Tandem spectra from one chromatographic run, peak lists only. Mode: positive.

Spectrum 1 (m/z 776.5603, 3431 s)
184.036:24 385.340:4 387.347:34 390.329:100 392.335:10 635.691:4 758.682:14

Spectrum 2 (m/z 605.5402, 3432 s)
161.099:18 163.073:19 175.118:20 189.072:16 245.184:22 246.212:19 249.249:17 263.218:91 264.238:87 265.217:27 267.255:46 268.267:43 319.294:75 320.296:100 321.249:22 530.602:36 531.622:26 548.602:20

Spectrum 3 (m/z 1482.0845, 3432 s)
603.658:100 604.635:36 719.692:25 720.690:24 721.731:14 723.743:14 734.834:58 735.725:61 738.787:33 739.752:39 744.673:34 745.663:36 748.755:86 749.755:79 762.689:35 764.673:18 918.623:20 1424.316:16

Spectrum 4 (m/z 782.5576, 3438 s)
184.067:45 599.700:5 627.688:100 641.702:57 723.621:20

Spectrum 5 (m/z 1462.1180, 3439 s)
577.885:13 603.643:14 611.645:7 612.639:12 718.680:100 719.637:40 720.718:15 732.729:9 733.757:6 742.663:16 743.781:21 744.660:85 745.782:78 759.734:11 760.804:9 901.678:66 927.838:8 943.764:6

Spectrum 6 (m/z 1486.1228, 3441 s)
718.076:6 718.768:76 719.785:10 720.874:4 732.915:13 766.945:7 767.835:14 768.771:100 782.912:11 901.837:6 951.898:7 1427.419:8

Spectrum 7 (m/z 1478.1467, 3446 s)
718.700:97 719.701:75 732.690:13 733.734:9 760.685:100 761.704:86 774.713:18 775.751:13 901.772:5 902.802:5 943.759:7 944.790:9 1420.293:10

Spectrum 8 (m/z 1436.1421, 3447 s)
718.756:100 719.712:33 732.722:13 733.742:4 901.806:7

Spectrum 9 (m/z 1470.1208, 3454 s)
369.282:38 603.895:37 719.259:34 719.922:52 720.701:100 721.953:19 733.813:36 734.724:25 735.836:76 749.965:41 750.808:98 751.713:95 762.912:37 764.912:36 794.686:21 933.490:21 1023.855:27 1411.365:39

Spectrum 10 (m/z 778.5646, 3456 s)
184.041:6 295.346:3 385.355:20 386.350:33 387.365:19 389.413:6 390.364:14 392.362:64 393.376:100 394.375:46 637.703:4 759.701:10 760.720:33

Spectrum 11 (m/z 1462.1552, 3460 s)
718.659:91 732.695:11 744.671:100 758.695:13 901.855:6 927.705:8 1403.139:5

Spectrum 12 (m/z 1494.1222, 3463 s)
718.777:35 719.687:79 720.705:79 721.710:31 734.694:42 735.778:41 745.874:36 746.885:26 749.846:20 750.791:22 760.774:35 761.791:17 774.682:39 775.713:100 776.700:67 777.796:43 788.847:16 789.896:18

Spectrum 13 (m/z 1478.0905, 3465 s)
478.508:4 718.692:87 719.671:4 732.762:11 734.708:59 744.769:58 748.773:12 758.809:13 759.779:4 760.694:100 774.789:13 776.770:4 901.760:5 917.797:3 943.863:6 1419.187:10

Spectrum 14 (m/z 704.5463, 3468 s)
95.085:5 109.101:3 121.101:3 184.073:27 266.284:7 267.288:8 313.274:13 314.277:16 315.280:9 339.290:57 340.293:100 341.296:60 364.261:9 365.265:13 366.267:8

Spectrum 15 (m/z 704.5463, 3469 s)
184.048:4 339.336:17 340.346:28 341.339:16 364.313:70 365.335:100 366.335:52 390.352:12 391.360:18 392.348:12 685.662:10 686.673:34

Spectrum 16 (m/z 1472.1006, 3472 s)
364.333:7 627.889:4 629.670:100 630.524:3 702.774:12 768.882:9 769.690:3 770.659:70 910.886:4 911.835:10 992.870:15

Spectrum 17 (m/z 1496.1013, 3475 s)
653.708:100 654.735:66 703.803:15 720.790:16 721.776:53 722.744:65 723.889:15 734.708:11 737.059:10 747.714:15 761.562:8 775.712:20 777.001:19 779.641:10 794.751:42 795.746:55 965.796:8 1454.129:24

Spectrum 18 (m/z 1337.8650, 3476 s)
393.222:14 444.358:20 502.543:16 630.767:36 690.356:37 714.281:15 777.576:13 814.380:12 851.955:25 971.988:100 972.855:26 973.868:14 1111.392:14 1116.851:13 1132.207:15 1134.007:11 1134.964:43 1320.035:13

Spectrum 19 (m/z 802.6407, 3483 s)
184.019:100 185.026:15 385.334:13 418.413:46 758.717:9 759.710:5 784.779:8

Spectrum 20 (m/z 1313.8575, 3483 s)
426.442:19 604.776:33 606.771:31 715.391:8 774.573:8 828.030:3 870.642:4 931.073:52 990.253:12 1014.715:9 1091.908:16 1092.934:100 1111.679:12 1296.210:79

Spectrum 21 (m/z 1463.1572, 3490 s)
718.743:5 719.959:13 720.783:100 721.764:84 734.774:11 735.749:9 744.748:61 745.767:60 746.763:10 747.785:6 758.801:9 759.775:11 903.850:4 904.873:4 927.851:7 928.857:7 1406.350:8

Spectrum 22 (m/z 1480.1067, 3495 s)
720.812:100 721.787:94 722.840:10 734.671:26 735.728:32 736.772:9 745.735:9 746.797:23 747.819:34 759.889:9 760.767:64 761.753:56 774.940:8 775.779:11 904.946:18 905.811:12 943.876:10 1422.425:10

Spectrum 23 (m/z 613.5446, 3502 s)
269.202:15 270.209:22 271.213:14 286.178:21 287.303:11 306.310:11 307.315:51 308.311:100 309.303:62 356.125:13 357.136:14 358.077:15 520.638:10 521.671:30 539.694:13 577.723:9 594.795:28 595.656:64

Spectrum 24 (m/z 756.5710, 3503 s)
184.009:100 361.389:8 362.379:22 363.331:36 364.306:20 365.337:10 392.459:33 393.366:70 394.336:100 395.374:76 396.344:25 502.457:10 615.742:5 697.696:16 736.738:4 737.862:3 738.706:54

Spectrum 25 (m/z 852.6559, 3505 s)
184.074:14 184.950:5 627.829:6 720.854:11 721.735:65 734.947:5 735.805:7 792.870:3 793.635:8 794.864:100 834.817:5

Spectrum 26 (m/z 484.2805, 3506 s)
155.043:3 269.267:24 287.256:33 330.359:9 441.368:100 466.496:4

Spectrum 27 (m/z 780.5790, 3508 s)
93.070:4 95.085:3 119.086:3 121.101:3 133.101:3 184.073:68 294.316:5 295.319:5 361.274:4 362.277:7 363.281:4 387.290:53 388.293:100 389.296:61 392.292:13 393.296:16 394.298:8 639.571:4

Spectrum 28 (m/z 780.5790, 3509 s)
184.034:20 294.271:3 363.291:3 387.370:25 388.370:46 389.379:33 392.363:75 393.373:100 394.365:49 418.320:11 419.419:11 420.479:8 512.500:4 611.641:22 639.688:28 721.786:16 761.662:11 762.758:47

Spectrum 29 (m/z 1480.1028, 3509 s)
718.770:7 719.819:17 720.671:100 721.738:42 734.660:41 735.685:16 736.655:7 745.656:12 746.706:55 748.648:11 759.629:30 760.702:69 761.800:9 902.844:9 903.776:38 904.815:35 943.835:8 1421.186:8

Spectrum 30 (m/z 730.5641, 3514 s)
173.016:4 184.073:35 264.243:5 266.198:5 270.857:4 295.319:11 296.325:5 337.274:73 338.277:100 339.280:59 392.290:11 393.298:19 394.293:6 403.219:6 405.901:4 407.375:4 487.450:5 517.227:5

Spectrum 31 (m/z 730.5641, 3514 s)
337.345:16 338.337:25 339.346:15 391.478:6 392.402:62 393.378:100 394.369:63 589.672:12 712.711:24

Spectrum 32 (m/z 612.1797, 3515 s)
149.045:14 221.084:23 222.085:7 223.081:10 239.095:9 281.051:9 282.052:6 283.049:9 285.011:9 299.062:11 301.059:8 307.299:17 355.070:63 356.071:42 357.068:100 402.982:10 417.036:14 491.055:5

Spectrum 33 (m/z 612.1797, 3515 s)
221.182:3 269.231:4 281.131:5 283.238:6 285.329:5 305.365:4 307.363:25 308.359:7 355.164:55 356.147:40 357.177:100 373.156:5 579.251:6 593.668:6 594.905:6

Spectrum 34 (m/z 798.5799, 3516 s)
184.002:100 184.979:19 185.992:6 655.698:8 656.716:37 657.690:71

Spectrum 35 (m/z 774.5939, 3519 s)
183.989:100 184.993:14 185.992:6 633.636:11 731.602:24

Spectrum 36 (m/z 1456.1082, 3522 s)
337.300:15 338.328:4 392.346:49 393.315:15 587.659:14 588.628:13 710.668:4 711.800:5 728.647:100 729.654:84 978.918:18 979.947:26

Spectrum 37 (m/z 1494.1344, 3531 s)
605.696:56 606.669:100 607.708:56 721.848:9 732.689:83 734.701:4 746.829:75 747.762:68 748.810:37 760.689:6 761.651:7 762.733:69 773.692:8 774.753:6 776.833:6 915.873:5 945.917:5 1435.253:12

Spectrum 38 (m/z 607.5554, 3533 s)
135.005:10 137.073:8 149.097:8 151.068:9 165.184:6 247.248:20 248.256:19 249.240:9 250.239:6 265.249:100 266.267:91 267.263:41 268.251:30 321.286:16 322.319:17 324.311:6 532.628:23 533.707:9

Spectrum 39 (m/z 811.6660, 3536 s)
184.047:100 751.687:16 752.687:7 793.820:21

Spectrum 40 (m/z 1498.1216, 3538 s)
392.421:25 448.686:4 605.705:100 607.757:5 734.835:51 735.794:28 736.755:13 746.780:55 750.837:4 752.614:75 762.882:15 763.820:22 764.951:7 779.036:4 886.836:5 918.945:6 947.982:5 997.142:7

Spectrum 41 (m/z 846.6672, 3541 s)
184.018:16 661.670:5 705.735:100 788.851:28

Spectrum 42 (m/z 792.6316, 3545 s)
125.000:3 146.982:5 184.073:100 185.077:31 186.078:29 187.081:5 733.514:5

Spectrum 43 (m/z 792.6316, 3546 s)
183.995:100 184.987:36 185.989:24 186.988:3 651.650:5 733.590:67

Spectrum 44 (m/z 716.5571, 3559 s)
339.371:27 364.328:4 378.321:100 698.697:11

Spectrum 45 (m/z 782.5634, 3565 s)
184.038:86 388.354:4 389.342:5 390.365:10 391.380:10 392.400:12 393.396:15 394.407:14 395.415:7 598.747:4 599.692:14 627.712:79 639.742:7 640.719:35 641.735:63 722.748:87 723.699:100 763.832:5

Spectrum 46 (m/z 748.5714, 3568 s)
184.029:31 185.006:7 364.358:4 605.722:8 606.750:13 607.735:100 624.733:13

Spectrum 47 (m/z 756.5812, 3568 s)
146.982:18 184.073:100 363.289:30 364.293:48 365.295:36 392.294:5 393.296:9 394.297:3 551.503:5 573.485:12 697.469:8

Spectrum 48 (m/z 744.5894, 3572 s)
183.999:100 504.401:10 603.613:28

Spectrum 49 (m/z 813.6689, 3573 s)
184.035:100 185.024:16 186.037:4 629.717:9 752.761:5 753.684:42 754.682:15 794.838:8 795.837:8

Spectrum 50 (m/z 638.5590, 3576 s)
307.350:19 308.348:22 311.332:3 337.324:11 338.358:16 339.330:23 340.352:18 341.397:12 602.656:5 603.683:100 620.803:13 621.684:100

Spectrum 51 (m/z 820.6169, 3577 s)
183.981:100 504.405:8 552.499:14 677.884:4 678.663:10 679.665:19 760.631:8 761.643:9 776.681:7 777.688:5

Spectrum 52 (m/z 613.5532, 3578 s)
269.260:4 277.321:3 279.332:7 287.238:9 289.346:9 305.349:14 307.351:100 539.665:6 577.701:6 595.693:53 596.738:3

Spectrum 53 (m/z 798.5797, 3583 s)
184.039:79 185.048:14 529.468:3 655.708:9 656.768:40 657.733:100

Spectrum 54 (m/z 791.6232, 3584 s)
125.000:3 184.073:100 185.077:29 186.077:19

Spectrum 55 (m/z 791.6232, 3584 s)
184.018:100 185.009:28 186.030:13

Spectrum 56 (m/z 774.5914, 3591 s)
183.992:100 184.997:14 186.006:3 632.697:9 633.694:26 650.645:12 731.595:23

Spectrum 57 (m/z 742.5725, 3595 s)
184.021:100 337.391:4 364.328:6 365.370:22 378.314:72 390.313:7 404.371:10 406.364:15 502.397:8 587.633:3 601.641:20 682.659:6 683.657:16 724.675:13

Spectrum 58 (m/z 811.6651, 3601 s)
184.085:60 627.717:20 628.720:11 751.696:100 752.685:52 793.841:12

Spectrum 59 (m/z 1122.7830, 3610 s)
264.265:4 600.725:8 618.697:73 636.753:6 780.843:13 798.661:6 942.779:20 960.690:10 1104.876:100

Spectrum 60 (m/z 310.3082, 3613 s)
81.081:10 125.161:7 135.083:16 142.074:11 147.112:6 156.092:12 222.222:18 226.234:16 234.171:7 236.279:8 239.199:21 250.219:27 267.166:9 268.154:21 275.333:25 282.260:10 290.720:12 292.238:100

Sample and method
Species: Papio anubis
Acquired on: LTQ Orbitrap Velos (Thermo Scientific)
Material: fetal cardiac tissue
Title: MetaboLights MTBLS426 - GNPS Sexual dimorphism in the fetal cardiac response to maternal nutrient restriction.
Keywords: Papio anubis
MassIVE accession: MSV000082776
